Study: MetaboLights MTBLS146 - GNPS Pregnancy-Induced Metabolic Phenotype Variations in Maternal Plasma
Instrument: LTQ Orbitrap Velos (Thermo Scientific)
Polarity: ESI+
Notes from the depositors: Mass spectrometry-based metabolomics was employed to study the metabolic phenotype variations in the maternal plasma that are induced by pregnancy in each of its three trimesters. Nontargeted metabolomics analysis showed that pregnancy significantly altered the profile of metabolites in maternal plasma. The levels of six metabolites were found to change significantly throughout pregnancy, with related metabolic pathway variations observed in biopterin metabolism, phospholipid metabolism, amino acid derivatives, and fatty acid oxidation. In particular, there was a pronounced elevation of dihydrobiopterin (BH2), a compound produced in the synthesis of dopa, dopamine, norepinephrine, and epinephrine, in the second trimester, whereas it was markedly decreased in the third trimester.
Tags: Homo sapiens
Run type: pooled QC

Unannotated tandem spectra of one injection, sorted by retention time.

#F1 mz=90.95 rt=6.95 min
large (20-100%): 59.016, 73.003 | small (0-20%): 61.072, 62.056, 63.021, 73.946, 79.049

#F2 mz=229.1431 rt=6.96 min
large (20-100%): 129.054, 147.065, 211.116 | small (0-20%): 83.072, 88.100, 111.132, 141.051, 193.080

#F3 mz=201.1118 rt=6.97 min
large (20-100%): 111.069, 129.085, 183.095 | small (0-20%): 147.066, 155.035, 156.990, 169.026

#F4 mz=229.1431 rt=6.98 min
large (20-100%): 129.091, 147.088, 211.164 | small (0-20%): 111.106, 141.152, 183.016, 193.145, 211.766

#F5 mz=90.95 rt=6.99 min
large (20-100%): 59.066, 72.077, 73.019 | small (0-20%): 58.008, 60.025, 60.998, 62.085, 74.002, 79.094

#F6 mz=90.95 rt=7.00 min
large (20-100%): 59.114, 72.131, 73.130, 74.050 | small (0-20%): 58.301, 60.107, 61.120, 62.124, 63.133

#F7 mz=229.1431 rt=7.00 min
large (20-100%): 129.110, 147.128, 211.165 | small (0-20%): 111.103, 141.102, 193.122

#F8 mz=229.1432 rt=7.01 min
large (20-100%): 129.065, 147.112, 211.163 | small (0-20%): 83.112, 111.090, 141.133, 183.070, 193.154

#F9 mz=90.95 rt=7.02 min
large (20-100%): 72.104, 72.961 | small (0-20%): 59.937, 63.054, 73.965, 79.051

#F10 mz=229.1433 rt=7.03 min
large (20-100%): 129.124, 147.130, 211.185 | small (0-20%): 111.138, 141.136, 193.183

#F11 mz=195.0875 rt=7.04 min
large (20-100%): 138.054, 150.995, 177.056 | small (0-20%): 89.095, 107.108, 133.111, 135.101, 137.135, 139.035, 149.078, 150.076, 153.054, 162.948, 167.054

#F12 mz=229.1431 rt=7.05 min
large (20-100%): 129.092, 147.098, 211.156 | small (0-20%): 111.124, 141.111, 193.231

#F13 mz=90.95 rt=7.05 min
large (20-100%): 59.056, 61.030, 73.055 | small (0-20%): 74.057, 75.086, 79.112

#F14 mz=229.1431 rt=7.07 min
large (20-100%): 129.049, 147.050, 211.093 | small (0-20%): 83.091, 88.104, 111.079, 141.101, 193.089, 211.781

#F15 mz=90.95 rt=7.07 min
large (20-100%): 58.990, 72.995 | small (0-20%): 57.966, 59.939, 60.995, 74.013, 79.052

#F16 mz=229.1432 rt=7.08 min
large (20-100%): 129.061, 147.037, 211.096 | small (0-20%): 111.077, 141.079, 183.004, 193.093

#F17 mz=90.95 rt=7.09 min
large (20-100%): 73.077, 74.000 | small (0-20%): 58.074, 61.070, 62.063, 63.025, 75.010, 78.979

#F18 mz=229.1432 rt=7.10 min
large (20-100%): 129.111, 147.092, 211.147 | small (0-20%): 111.115, 141.102, 193.101

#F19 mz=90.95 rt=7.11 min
large (20-100%): 72.088, 72.999 | small (0-20%): 61.075, 63.076, 74.042

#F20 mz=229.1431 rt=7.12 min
large (20-100%): 129.101, 147.097, 211.135 | small (0-20%): 83.120, 88.119, 111.120, 141.103, 193.144

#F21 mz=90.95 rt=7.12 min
large (20-100%): 72.098, 73.052, 73.929 | small (0-20%): 61.091

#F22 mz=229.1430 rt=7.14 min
large (20-100%): 129.084, 147.066, 211.126 | small (0-20%): 83.118, 88.113, 111.095, 141.097, 193.134

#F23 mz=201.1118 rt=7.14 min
large (20-100%): 111.083, 129.089, 183.119 | small (0-20%): 101.109, 147.099, 155.025, 157.003, 169.008, 173.052

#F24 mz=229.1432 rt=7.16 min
large (20-100%): 129.087, 147.088, 211.118 | small (0-20%): 88.124, 111.125, 141.112, 193.129

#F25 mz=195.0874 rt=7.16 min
large (20-100%): 138.097, 151.013, 177.107 | small (0-20%): 133.148, 135.130, 137.137, 139.082, 149.093, 150.104, 153.090, 163.149, 167.099

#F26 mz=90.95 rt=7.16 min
large (20-100%): 59.071, 72.999, 74.024 | small (0-20%): 61.074, 63.066, 79.089, 81.081

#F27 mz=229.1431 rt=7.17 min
large (20-100%): 129.076, 147.050, 211.140 | small (0-20%): 111.075, 141.087, 193.137

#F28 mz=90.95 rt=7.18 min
large (20-100%): 59.005, 72.059, 72.998 | small (0-20%): 58.087, 61.055, 74.033, 79.093, 81.053

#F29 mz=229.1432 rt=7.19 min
large (20-100%): 129.051, 147.035, 211.083 | small (0-20%): 83.109, 88.096, 111.065, 141.094, 193.094, 211.769

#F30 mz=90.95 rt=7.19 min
large (20-100%): 59.017, 73.028, 73.936 | small (0-20%): 58.032, 60.994, 79.007
